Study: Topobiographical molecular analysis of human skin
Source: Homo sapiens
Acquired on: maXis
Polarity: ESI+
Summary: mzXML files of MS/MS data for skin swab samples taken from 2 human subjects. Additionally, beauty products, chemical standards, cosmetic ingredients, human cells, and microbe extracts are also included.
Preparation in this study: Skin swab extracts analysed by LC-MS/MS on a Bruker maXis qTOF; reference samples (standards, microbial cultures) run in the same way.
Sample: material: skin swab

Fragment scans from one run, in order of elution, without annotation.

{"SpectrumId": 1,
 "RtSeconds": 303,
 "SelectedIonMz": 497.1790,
 "mass": [131.086, 139.038, 139.111, 143.106, 145.099, 149.063, 158.002, 178.091, 180.110, 209.152, 211.020, 211.092, 217.084, 243.004, 249.044, 251.206, 261.107, 279.154, 283.087, 291.189, 324.142, 328.156, 329.248, 334.700, 344.670, 360.653, 381.090, 384.219, 440.197, 453.274, 459.245, 461.299, 464.304, 487.738, 495.265, 497.177],
 "h": [2, 2, 2, 2, 2, 2, 2, 2, 2, 2, 2, 2, 2, 2, 2, 2, 3, 2, 2, 2, 2, 2, 2, 2, 2, 2, 3, 2, 2, 2, 2, 3, 3, 2, 3, 100]}

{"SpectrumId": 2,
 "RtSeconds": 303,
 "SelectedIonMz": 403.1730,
 "mass": [111.044, 111.077, 161.094, 163.077, 170.981, 173.101, 179.002, 180.992, 189.113, 190.096, 192.083, 195.098, 201.110, 205.049, 213.075, 238.147, 257.074, 261.186, 266.167, 297.112, 298.110, 299.103, 306.092, 307.171, 323.216, 330.158, 331.098, 341.687, 345.130, 360.811, 361.140, 383.226, 386.389, 400.968, 401.217, 403.170],
 "h": [4, 2, 2, 3, 2, 2, 2, 2, 2, 2, 2, 2, 5, 2, 2, 2, 2, 2, 2, 2, 2, 2, 2, 2, 2, 2, 2, 2, 3, 2, 2, 2, 2, 2, 11, 100]}

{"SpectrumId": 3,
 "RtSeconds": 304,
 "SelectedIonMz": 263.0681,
 "mass": [105.031, 105.072, 125.099, 132.074, 137.103, 139.003, 143.071, 149.105, 151.107, 159.071, 171.007, 173.101, 185.064, 195.092, 199.123, 201.137, 209.158, 222.092, 227.041, 228.166, 234.053, 237.187, 243.138, 243.177, 243.875, 244.137, 247.130, 260.217, 261.108, 261.233, 263.066],
 "h": [5, 5, 5, 4, 9, 5, 5, 4, 5, 6, 4, 4, 5, 4, 4, 5, 4, 5, 4, 4, 5, 6, 5, 4, 5, 4, 4, 5, 100, 3, 14]}

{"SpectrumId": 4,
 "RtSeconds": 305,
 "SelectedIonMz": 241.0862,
 "mass": [105.033, 106.038, 109.102, 116.054, 139.078, 149.980, 151.065, 163.074, 164.062, 164.086, 168.010, 169.008, 171.116, 187.117, 209.109, 221.148, 222.134, 223.080, 226.033, 229.098, 230.086, 239.099, 239.182],
 "h": [100, 7, 6, 6, 7, 5, 6, 27, 6, 6, 7, 6, 6, 6, 6, 7, 6, 7, 7, 12, 7, 5, 7]}

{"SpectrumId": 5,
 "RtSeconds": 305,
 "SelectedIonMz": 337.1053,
 "mass": [105.034, 110.101, 119.041, 123.121, 147.111, 155.102, 157.079, 175.076, 189.006, 192.113, 193.112, 193.140, 197.002, 217.999, 221.116, 232.171, 250.112, 263.085, 269.059, 277.214, 284.165, 295.030, 295.076, 296.214, 312.139, 314.047, 315.026, 317.278, 318.114, 319.182, 319.224, 335.184, 335.219, 337.102],
 "h": [7, 2, 2, 3, 3, 3, 3, 2, 3, 3, 2, 2, 2, 2, 3, 2, 3, 3, 3, 2, 3, 2, 3, 3, 2, 2, 2, 3, 3, 3, 3, 4, 12, 100]}

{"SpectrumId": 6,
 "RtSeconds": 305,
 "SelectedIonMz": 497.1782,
 "mass": [95.050, 109.100, 110.070, 129.057, 155.104, 177.108, 178.091, 188.155, 197.136, 201.117, 205.125, 229.159, 233.075, 234.145, 244.136, 247.164, 259.092, 261.110, 263.101, 269.072, 286.276, 291.203, 293.208, 295.124, 307.314, 318.174, 348.141, 361.091, 379.243, 386.651, 401.195, 451.950, 472.176, 482.343, 495.299, 497.176],
 "h": [5, 5, 4, 6, 4, 6, 5, 5, 6, 5, 6, 5, 6, 5, 4, 5, 5, 11, 5, 4, 4, 4, 6, 5, 4, 4, 6, 5, 4, 6, 4, 4, 5, 4, 7, 100]}

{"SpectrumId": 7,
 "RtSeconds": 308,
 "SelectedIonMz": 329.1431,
 "mass": [97.062, 105.030, 107.086, 109.101, 121.100, 129.023, 133.049, 135.115, 149.057, 149.129, 151.147, 153.127, 171.884, 178.091, 191.001, 191.177, 195.138, 201.111, 203.024, 209.191, 235.098, 235.201, 257.070, 265.121, 268.198, 268.261, 271.058, 273.168, 275.076, 276.085, 287.290, 297.240, 315.120, 323.402, 327.120, 329.141],
 "h": [3, 4, 6, 5, 3, 5, 4, 16, 38, 5, 5, 10, 4, 3, 3, 57, 4, 7, 3, 6, 3, 3, 12, 5, 4, 38, 3, 3, 17, 4, 4, 10, 8, 3, 6, 100]}

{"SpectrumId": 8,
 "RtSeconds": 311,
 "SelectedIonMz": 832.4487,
 "mass": [107.085, 111.041, 119.085, 120.086, 129.054, 135.081, 201.112, 202.114, 229.089, 273.168, 275.078, 281.134, 282.141, 367.115, 385.112, 397.204, 401.215, 402.219, 403.218, 415.209, 416.213, 417.189, 418.188, 418.242, 419.194, 419.248, 420.194, 420.693, 423.198, 424.202, 427.187, 427.689, 428.191, 432.236, 433.242, 439.156],
 "h": [14, 10, 48, 13, 8, 35, 28, 8, 23, 6, 8, 17, 6, 7, 8, 9, 83, 28, 7, 100, 26, 25, 8, 48, 7, 14, 12, 7, 51, 10, 28, 20, 8, 27, 9, 6]}

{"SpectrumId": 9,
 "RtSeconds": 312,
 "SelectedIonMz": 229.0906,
 "mass": [106.038, 107.083, 111.046, 120.995, 129.019, 129.039, 134.009, 138.982, 139.003, 142.024, 151.110, 155.033, 156.997, 159.033, 170.971, 175.132, 178.995, 179.055, 181.195, 185.011, 201.045, 202.046, 203.024, 209.152, 210.068, 212.148, 214.086, 219.057, 220.083, 222.024, 227.077, 227.129, 229.090],
 "h": [6, 6, 5, 5, 5, 6, 6, 6, 5, 7, 5, 6, 8, 9, 6, 6, 5, 6, 5, 9, 5, 6, 7, 9, 5, 6, 6, 6, 7, 5, 6, 8, 100]}

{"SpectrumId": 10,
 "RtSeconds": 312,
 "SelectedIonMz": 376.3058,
 "mass": [95.084, 105.031, 105.069, 106.075, 107.085, 109.099, 113.097, 114.102, 121.102, 122.101, 125.095, 133.087, 135.116, 136.084, 143.109, 149.133, 151.096, 152.096, 153.125, 165.088, 165.121, 177.092, 183.092, 191.178, 192.182, 201.144, 209.187, 229.086, 245.141, 255.158, 259.096, 261.090, 294.107, 355.705, 357.228, 357.695],
 "h": [18, 11, 19, 7, 11, 10, 7, 7, 23, 8, 10, 12, 66, 7, 10, 20, 69, 7, 23, 9, 7, 12, 7, 100, 21, 7, 25, 7, 7, 7, 8, 7, 7, 7, 13, 7]}

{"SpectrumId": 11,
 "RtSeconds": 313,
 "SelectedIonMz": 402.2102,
 "mass": [95.083, 101.060, 102.061, 105.035, 109.098, 111.042, 119.085, 129.050, 135.075, 147.063, 149.027, 165.090, 177.089, 181.131, 183.100, 191.062, 191.106, 201.110, 202.109, 209.125, 221.113, 222.081, 231.118, 239.133, 243.090, 255.157, 262.193, 273.169, 274.167, 311.146, 316.666, 337.072, 367.291, 369.217, 383.191, 400.200],
 "h": [12, 26, 13, 13, 11, 29, 12, 21, 11, 13, 14, 15, 32, 11, 16, 12, 11, 100, 38, 14, 13, 13, 12, 14, 12, 17, 12, 28, 13, 12, 15, 12, 16, 12, 14, 12]}

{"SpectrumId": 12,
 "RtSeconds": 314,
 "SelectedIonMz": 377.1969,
 "mass": [105.033, 106.037, 111.043, 123.043, 129.054, 135.117, 137.095, 151.096, 153.126, 165.091, 177.091, 178.094, 179.096, 183.100, 191.178, 195.100, 201.112, 202.114, 255.157, 256.161, 377.196],
 "h": [15, 1, 3, 1, 1, 1, 1, 1, 1, 1, 29, 3, 1, 4, 2, 1, 2, 1, 3, 1, 100]}

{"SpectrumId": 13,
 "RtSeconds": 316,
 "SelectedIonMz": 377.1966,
 "mass": [101.056, 105.032, 106.035, 107.085, 111.042, 115.054, 119.085, 123.112, 129.053, 135.116, 149.136, 153.127, 157.121, 158.124, 159.039, 175.095, 177.090, 178.091, 183.100, 191.178, 195.097, 201.110, 205.118, 209.187, 210.193, 226.089, 253.214, 255.162, 256.156, 263.085, 273.168, 306.214, 357.227, 358.226, 362.236, 377.195],
 "h": [2, 17, 3, 3, 7, 2, 2, 2, 2, 5, 2, 2, 5, 2, 2, 2, 26, 4, 3, 13, 4, 5, 2, 5, 3, 2, 4, 3, 2, 2, 2, 2, 4, 2, 2, 100]}

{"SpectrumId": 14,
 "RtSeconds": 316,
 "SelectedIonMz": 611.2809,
 "mass": [105.032, 106.034, 177.091, 178.090, 201.112, 226.085, 257.068, 258.072, 273.168, 275.080, 276.083, 343.081, 344.088, 345.098, 346.099, 361.094, 362.096, 363.109, 377.192, 379.103, 380.107, 403.143, 404.144, 414.179, 414.680, 415.180, 415.684, 416.176, 417.184, 433.149, 434.155, 435.150, 439.167, 451.162, 457.162, 579.201],
 "h": [8, 2, 21, 3, 2, 4, 4, 2, 6, 10, 2, 2, 1, 4, 2, 5, 2, 3, 2, 12, 3, 5, 3, 100, 34, 15, 4, 3, 2, 6, 1, 1, 3, 2, 1, 2]}

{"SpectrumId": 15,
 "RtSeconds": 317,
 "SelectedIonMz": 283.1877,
 "mass": [97.098, 103.076, 105.032, 139.151, 145.119, 146.069, 173.154, 195.076, 203.178, 211.132, 225.092, 225.122, 225.170, 241.216, 254.153, 267.086, 279.054, 283.187],
 "h": [5, 5, 4, 5, 4, 4, 4, 6, 4, 4, 4, 4, 4, 4, 4, 4, 4, 100]}

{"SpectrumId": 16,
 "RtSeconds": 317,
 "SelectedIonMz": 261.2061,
 "mass": [95.083, 127.111, 157.099, 161.137, 167.104, 175.029, 185.151, 186.154, 189.163, 197.191, 199.140, 217.096, 218.087, 225.191, 226.092, 227.092, 235.067, 243.193, 243.230, 244.099, 259.105, 259.174],
 "h": [9, 10, 14, 11, 12, 9, 100, 11, 10, 20, 11, 10, 10, 8, 11, 11, 10, 16, 9, 9, 10, 7]}

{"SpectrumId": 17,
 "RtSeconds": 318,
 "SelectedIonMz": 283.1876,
 "mass": [91.055, 93.068, 105.033, 109.100, 111.077, 120.089, 121.100, 136.084, 137.127, 143.112, 151.976, 165.164, 177.089, 177.161, 189.124, 198.218, 203.079, 211.023, 212.214, 222.113, 230.104, 243.235, 249.041, 252.270, 264.277, 265.273, 269.202, 281.204, 283.186],
 "h": [2, 2, 2, 3, 3, 2, 3, 3, 3, 3, 3, 2, 3, 2, 2, 2, 3, 2, 4, 3, 3, 2, 2, 2, 3, 2, 2, 2, 100]}

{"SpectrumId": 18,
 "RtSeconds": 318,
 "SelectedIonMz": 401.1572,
 "mass": [105.034, 106.035, 114.956, 125.026, 125.095, 158.112, 159.116, 160.995, 163.073, 163.116, 165.128, 171.140, 173.117, 176.886, 177.090, 178.097, 178.996, 179.101, 183.100, 185.018, 193.121, 197.027, 201.109, 203.047, 218.073, 239.170, 241.179, 255.161, 257.182, 289.154, 361.185, 398.217, 399.223, 399.302, 399.359, 401.156],
 "h": [6, 2, 2, 2, 3, 2, 1, 2, 2, 2, 2, 2, 2, 2, 12, 1, 2, 2, 2, 1, 2, 1, 3, 2, 1, 1, 2, 2, 2, 2, 1, 5, 4, 3, 2, 100]}

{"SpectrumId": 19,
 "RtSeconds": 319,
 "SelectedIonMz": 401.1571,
 "mass": [105.033, 111.042, 113.064, 113.969, 129.056, 131.107, 163.073, 177.091, 178.090, 180.113, 183.106, 189.105, 191.107, 201.114, 202.113, 209.149, 223.083, 225.080, 227.122, 257.166, 275.201, 277.227, 299.161, 306.116, 323.152, 324.665, 345.191, 381.244, 382.157, 385.253, 398.222, 399.151, 399.215, 399.309, 399.358, 401.156],
 "h": [3, 3, 3, 3, 3, 3, 3, 4, 6, 2, 4, 3, 3, 3, 2, 2, 3, 3, 2, 3, 2, 2, 2, 2, 3, 3, 2, 2, 3, 3, 7, 4, 4, 4, 2, 100]}

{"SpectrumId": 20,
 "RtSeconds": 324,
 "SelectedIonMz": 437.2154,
 "mass": [105.031, 106.036, 141.000, 149.093, 159.114, 163.083, 165.085, 173.138, 177.092, 178.995, 183.119, 184.105, 203.147, 204.176, 211.135, 215.129, 216.993, 237.093, 243.097, 249.185, 274.081, 281.167, 295.169, 297.242, 313.157, 314.161, 334.031, 369.129, 399.067, 400.084, 407.014, 417.085, 417.237, 434.183, 435.241, 437.215],
 "h": [2, 2, 1, 1, 1, 1, 1, 1, 3, 1, 1, 1, 1, 1, 1, 2, 1, 1, 1, 2, 1, 1, 1, 1, 1, 2, 1, 1, 3, 1, 1, 1, 1, 3, 1, 100]}

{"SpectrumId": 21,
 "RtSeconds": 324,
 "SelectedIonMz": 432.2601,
 "mass": [105.032, 111.043, 112.045, 121.026, 121.100, 123.043, 149.023, 149.057, 151.100, 174.953, 177.090, 178.093, 194.089, 201.112, 215.129, 216.130, 216.157, 221.077, 222.079, 240.133, 243.140, 247.134, 274.168, 282.011, 285.121, 313.161, 334.101, 335.672, 343.166, 397.157, 413.146, 415.231, 416.236, 417.242, 429.266, 432.259],
 "h": [19, 10, 6, 11, 6, 9, 58, 15, 6, 6, 100, 10, 12, 9, 12, 8, 6, 21, 11, 6, 6, 6, 6, 10, 7, 43, 18, 6, 7, 11, 6, 92, 7, 9, 6, 9]}

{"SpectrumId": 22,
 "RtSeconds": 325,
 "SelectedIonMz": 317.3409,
 "mass": [97.989, 101.059, 105.033, 105.139, 106.036, 107.087, 109.100, 121.100, 131.971, 142.171, 147.116, 149.059, 150.061, 155.104, 157.121, 157.995, 167.140, 169.019, 177.088, 178.112, 179.095, 185.064, 191.142, 195.045, 197.011, 207.070, 221.128, 223.106, 226.078, 236.151, 245.237, 272.294, 275.047, 297.059, 315.160, 315.194],
 "h": [2, 2, 25, 2, 5, 1, 2, 2, 1, 2, 2, 100, 17, 2, 1, 1, 1, 2, 8, 1, 1, 2, 1, 2, 2, 2, 2, 2, 1, 2, 2, 2, 2, 3, 2, 1]}

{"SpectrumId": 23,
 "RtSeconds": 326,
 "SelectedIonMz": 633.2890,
 "mass": [105.070, 109.094, 121.028, 125.092, 134.106, 135.118, 139.036, 139.113, 149.060, 173.125, 181.131, 193.083, 215.012, 217.070, 227.050, 253.079, 263.235, 281.247, 282.253, 288.995, 289.138, 290.144, 298.989, 299.106, 299.259, 337.102, 339.245, 355.205, 365.134, 366.136, 381.267, 475.283, 477.258, 601.316, 631.311, 633.286],
 "h": [5, 6, 13, 5, 5, 6, 6, 6, 5, 5, 6, 9, 5, 5, 5, 5, 7, 14, 7, 5, 47, 7, 5, 6, 5, 16, 9, 7, 51, 10, 7, 5, 5, 7, 6, 100]}

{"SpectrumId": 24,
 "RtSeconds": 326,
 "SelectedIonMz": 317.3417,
 "mass": [91.054, 97.100, 105.032, 106.085, 111.114, 115.073, 133.099, 136.111, 137.097, 139.148, 141.125, 144.110, 147.117, 149.059, 150.061, 151.109, 155.107, 155.143, 158.100, 165.125, 177.095, 178.093, 179.140, 179.178, 181.168, 189.164, 190.170, 193.155, 210.107, 215.022, 245.159, 245.224, 262.212, 263.239, 281.247, 286.015],
 "h": [3, 4, 28, 3, 4, 2, 7, 2, 3, 3, 5, 3, 4, 100, 17, 7, 5, 4, 2, 5, 7, 3, 4, 5, 3, 3, 3, 3, 3, 3, 3, 10, 3, 5, 3, 3]}

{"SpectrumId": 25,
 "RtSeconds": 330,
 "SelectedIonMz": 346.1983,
 "mass": [92.054, 101.058, 105.031, 106.035, 111.043, 121.063, 123.082, 128.082, 129.053, 137.088, 152.150, 155.106, 163.076, 164.080, 176.080, 183.101, 184.111, 187.165, 192.105, 193.122, 201.111, 201.177, 202.114, 228.134, 228.181, 229.144, 237.141, 238.147, 273.168, 274.171, 275.170, 291.176, 316.192, 328.187, 344.310, 344.338],
 "h": [2, 12, 6, 6, 24, 3, 2, 22, 26, 2, 2, 3, 5, 11, 2, 10, 2, 2, 5, 3, 100, 2, 19, 46, 3, 3, 23, 3, 47, 6, 5, 4, 3, 7, 3, 3]}

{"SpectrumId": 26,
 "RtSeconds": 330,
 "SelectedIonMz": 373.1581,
 "mass": [97.101, 101.058, 107.082, 111.043, 125.096, 129.054, 138.994, 143.104, 167.989, 175.004, 183.099, 189.120, 201.111, 208.167, 218.992, 227.124, 228.133, 229.045, 230.062, 233.051, 236.071, 271.032, 273.036, 273.168, 274.168, 291.051, 293.046, 307.116, 309.128, 336.120, 337.131, 344.101, 364.143, 371.156, 371.241, 373.158],
 "h": [7, 11, 6, 11, 19, 6, 6, 5, 9, 13, 7, 5, 10, 5, 10, 8, 8, 6, 5, 5, 5, 5, 9, 22, 6, 10, 5, 5, 11, 5, 8, 7, 7, 5, 100, 56]}

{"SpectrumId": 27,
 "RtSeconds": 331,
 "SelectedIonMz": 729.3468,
 "mass": [93.069, 105.070, 110.070, 114.105, 229.068, 236.778, 243.032, 243.167, 276.090, 277.115, 317.168, 336.963, 337.104, 340.168, 370.016, 371.260, 372.257, 389.248, 391.184, 392.723, 411.213, 411.243, 412.290, 419.275, 421.158, 471.269, 491.720, 551.547, 640.412, 643.364, 681.155, 683.414, 695.447, 726.466, 727.324, 729.343],
 "h": [10, 9, 7, 7, 9, 8, 9, 8, 8, 7, 8, 7, 10, 8, 8, 7, 7, 9, 10, 9, 8, 8, 8, 8, 8, 9, 10, 11, 9, 8, 9, 8, 8, 13, 11, 100]}

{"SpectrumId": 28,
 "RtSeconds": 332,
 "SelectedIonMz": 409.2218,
 "mass": [91.054, 101.057, 105.033, 105.068, 119.049, 119.085, 135.084, 137.055, 141.052, 141.107, 171.106, 177.090, 189.053, 191.106, 192.109, 197.041, 201.111, 217.084, 227.123, 237.117, 237.142, 261.218, 273.033, 273.168, 274.172, 284.115, 287.139, 290.122, 307.112, 373.220, 377.198, 391.206, 392.207, 393.681, 406.234, 407.167],
 "h": [9, 4, 8, 3, 29, 3, 3, 3, 3, 3, 3, 32, 3, 100, 19, 3, 14, 7, 5, 3, 3, 3, 3, 22, 7, 3, 3, 3, 3, 3, 5, 5, 5, 3, 4, 4]}

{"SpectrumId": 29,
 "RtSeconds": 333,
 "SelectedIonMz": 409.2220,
 "mass": [105.033, 119.048, 120.053, 123.043, 133.091, 171.140, 175.037, 177.090, 178.096, 181.163, 191.105, 192.111, 193.112, 195.102, 201.111, 206.076, 209.083, 209.115, 210.120, 213.159, 215.024, 218.097, 232.081, 235.131, 252.046, 273.118, 273.167, 274.171, 285.175, 286.843, 287.184, 288.189, 295.256, 377.206, 391.212, 391.286],
 "h": [16, 34, 5, 6, 6, 5, 6, 92, 10, 5, 100, 15, 7, 4, 7, 5, 5, 7, 5, 5, 5, 4, 5, 5, 4, 5, 24, 5, 6, 5, 7, 6, 5, 5, 11, 5]}

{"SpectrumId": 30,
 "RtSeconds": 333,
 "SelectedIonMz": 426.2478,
 "mass": [99.044, 105.033, 119.049, 129.056, 130.065, 136.920, 137.060, 146.100, 177.090, 178.095, 188.141, 191.105, 192.109, 201.113, 215.126, 217.084, 273.170, 274.174, 275.149, 283.147, 283.174, 287.184, 288.191, 310.165, 341.137, 359.139, 382.270, 391.208, 392.215, 393.232, 409.215, 409.309, 411.330, 423.193, 423.274, 424.199],
 "h": [4, 23, 24, 3, 4, 3, 6, 3, 73, 5, 3, 100, 18, 9, 10, 5, 14, 5, 3, 3, 3, 10, 3, 3, 3, 3, 3, 11, 11, 3, 7, 10, 4, 7, 5, 4]}

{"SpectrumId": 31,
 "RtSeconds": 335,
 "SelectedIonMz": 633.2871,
 "mass": [111.040, 125.095, 126.102, 153.083, 165.080, 171.103, 191.106, 195.140, 203.084, 210.157, 256.166, 263.237, 272.126, 275.195, 291.179, 297.211, 321.136, 333.204, 337.100, 338.111, 343.155, 347.215, 365.131, 368.164, 380.247, 415.234, 421.211, 425.207, 436.206, 443.255, 450.204, 579.334, 595.301, 605.213, 631.428, 633.291],
 "h": [8, 9, 8, 8, 8, 8, 8, 8, 8, 8, 8, 8, 10, 11, 9, 8, 14, 9, 19, 10, 8, 10, 15, 10, 8, 8, 8, 8, 8, 11, 8, 13, 11, 8, 11, 100]}

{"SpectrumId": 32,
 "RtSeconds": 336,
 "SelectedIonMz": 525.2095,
 "mass": [101.063, 107.089, 111.111, 117.091, 125.096, 144.093, 154.963, 155.099, 161.099, 177.092, 183.092, 199.126, 207.116, 211.168, 214.153, 215.184, 227.120, 229.029, 229.071, 261.108, 267.200, 278.175, 283.087, 291.230, 305.130, 317.179, 369.175, 377.197, 384.126, 395.719, 455.109, 491.369, 507.333, 523.286, 523.320, 525.208],
 "h": [6, 5, 5, 6, 6, 5, 6, 6, 6, 10, 5, 7, 5, 6, 5, 5, 5, 6, 5, 6, 5, 5, 6, 5, 6, 5, 7, 11, 5, 5, 5, 6, 9, 7, 7, 100]}

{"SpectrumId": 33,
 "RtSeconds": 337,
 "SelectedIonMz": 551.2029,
 "mass": [93.069, 101.060, 105.033, 107.043, 123.044, 143.107, 155.103, 175.016, 177.091, 178.087, 193.027, 193.126, 207.070, 227.125, 245.066, 254.146, 274.176, 280.201, 319.936, 331.202, 368.225, 379.195, 380.740, 384.149, 388.456, 452.119, 519.021, 524.243, 526.984, 527.489, 528.004, 535.317, 537.003, 549.299, 549.380, 551.200],
 "h": [3, 3, 10, 3, 6, 3, 3, 3, 4, 3, 3, 3, 3, 4, 3, 3, 3, 3, 3, 3, 3, 4, 3, 3, 3, 3, 3, 3, 3, 3, 4, 3, 5, 4, 5, 100]}

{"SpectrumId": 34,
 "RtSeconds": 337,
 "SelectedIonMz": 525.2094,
 "mass": [105.032, 143.088, 151.109, 157.079, 171.080, 177.007, 177.088, 191.065, 195.070, 195.140, 201.114, 204.148, 207.073, 217.023, 243.165, 253.147, 263.240, 270.152, 291.196, 293.092, 293.133, 295.182, 297.122, 307.224, 335.126, 369.274, 377.195, 383.203, 393.207, 424.227, 481.776, 492.254, 505.352, 509.724, 522.305, 525.206],
 "h": [11, 6, 6, 7, 6, 6, 19, 6, 6, 6, 6, 7, 6, 6, 6, 6, 7, 6, 6, 7, 7, 7, 6, 6, 6, 6, 22, 6, 7, 6, 6, 8, 11, 7, 7, 100]}

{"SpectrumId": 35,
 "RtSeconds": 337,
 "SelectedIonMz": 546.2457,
 "mass": [97.102, 105.032, 111.044, 121.100, 123.046, 129.091, 151.107, 153.029, 153.091, 159.116, 177.091, 197.050, 209.152, 211.137, 245.151, 255.162, 261.105, 273.167, 319.183, 329.192, 330.196, 335.125, 336.118, 337.106, 371.239, 377.193, 378.195, 379.196, 389.247, 397.227, 401.214, 407.255, 457.269, 526.988, 529.227, 529.301],
 "h": [7, 15, 8, 7, 6, 29, 6, 6, 6, 6, 21, 7, 6, 7, 7, 6, 6, 22, 9, 19, 9, 14, 8, 9, 7, 100, 29, 10, 6, 6, 20, 8, 6, 6, 21, 11]}

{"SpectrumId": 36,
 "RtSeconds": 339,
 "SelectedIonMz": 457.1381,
 "mass": [93.064, 105.032, 106.036, 111.077, 123.041, 127.115, 138.097, 149.131, 155.935, 165.131, 175.021, 175.095, 175.145, 177.090, 177.127, 178.095, 179.094, 180.097, 190.047, 191.180, 201.117, 216.920, 218.152, 245.159, 284.132, 287.203, 303.108, 308.148, 326.312, 350.170, 419.291, 433.234, 434.104, 454.280, 455.204, 457.137],
 "h": [2, 22, 3, 2, 3, 2, 2, 2, 2, 4, 2, 2, 2, 43, 2, 5, 4, 3, 3, 3, 3, 2, 2, 2, 2, 2, 2, 3, 2, 2, 2, 2, 2, 2, 2, 100]}

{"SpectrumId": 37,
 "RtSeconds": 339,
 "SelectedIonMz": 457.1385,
 "mass": [93.068, 105.033, 106.035, 111.075, 119.087, 137.102, 147.092, 159.119, 177.090, 178.093, 179.002, 183.036, 193.126, 201.038, 201.114, 229.077, 233.075, 243.118, 246.178, 257.227, 259.249, 263.159, 281.054, 281.237, 285.252, 287.157, 303.115, 325.196, 339.219, 375.220, 384.153, 388.279, 449.772, 455.215, 455.343, 457.137],
 "h": [2, 18, 4, 2, 2, 3, 2, 2, 45, 8, 2, 3, 3, 2, 2, 2, 3, 2, 2, 2, 2, 2, 3, 2, 3, 2, 2, 2, 2, 2, 2, 2, 2, 3, 3, 100]}

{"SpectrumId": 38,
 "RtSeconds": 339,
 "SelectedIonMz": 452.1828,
 "mass": [105.033, 111.040, 123.045, 131.086, 142.074, 153.088, 157.107, 173.080, 175.021, 177.090, 178.092, 193.079, 197.022, 215.062, 253.155, 257.093, 267.165, 279.215, 280.224, 293.126, 323.652, 327.084, 347.178, 351.227, 352.671, 355.671, 367.157, 376.195, 413.178, 414.242, 417.120, 429.176, 441.266, 449.296, 450.169, 450.316],
 "h": [18, 5, 5, 5, 5, 5, 5, 6, 5, 100, 13, 5, 5, 4, 5, 4, 5, 5, 9, 4, 5, 5, 5, 6, 5, 5, 4, 5, 5, 6, 4, 5, 6, 6, 5, 4]}

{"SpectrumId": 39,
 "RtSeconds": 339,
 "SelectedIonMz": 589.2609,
 "mass": [105.032, 111.042, 117.091, 148.082, 149.058, 150.061, 162.946, 169.094, 171.103, 175.105, 189.135, 226.113, 227.130, 261.107, 275.169, 291.152, 309.213, 323.130, 327.221, 337.104, 351.123, 357.225, 366.129, 387.203, 392.313, 400.220, 410.322, 411.330, 423.315, 428.336, 467.226, 493.074, 572.367, 578.009, 587.396, 589.260],
 "h": [5, 3, 1, 1, 11, 4, 2, 1, 2, 2, 2, 1, 4, 4, 2, 2, 2, 2, 2, 3, 3, 2, 1, 2, 2, 2, 7, 4, 2, 2, 2, 2, 3, 2, 2, 100]}

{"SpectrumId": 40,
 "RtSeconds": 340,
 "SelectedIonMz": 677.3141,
 "mass": [93.068, 101.059, 163.074, 178.019, 188.032, 192.116, 195.112, 205.161, 221.114, 227.050, 278.208, 282.141, 287.193, 299.120, 301.090, 322.209, 332.203, 337.103, 338.107, 351.123, 365.136, 365.187, 366.139, 422.223, 435.316, 469.536, 474.261, 481.759, 518.251, 533.768, 560.351, 573.291, 657.436, 668.743, 675.393, 677.316],
 "h": [8, 8, 19, 8, 8, 9, 7, 8, 7, 8, 7, 7, 7, 7, 7, 8, 8, 64, 11, 12, 100, 7, 34, 10, 7, 9, 8, 7, 7, 7, 7, 7, 8, 8, 8, 17]}
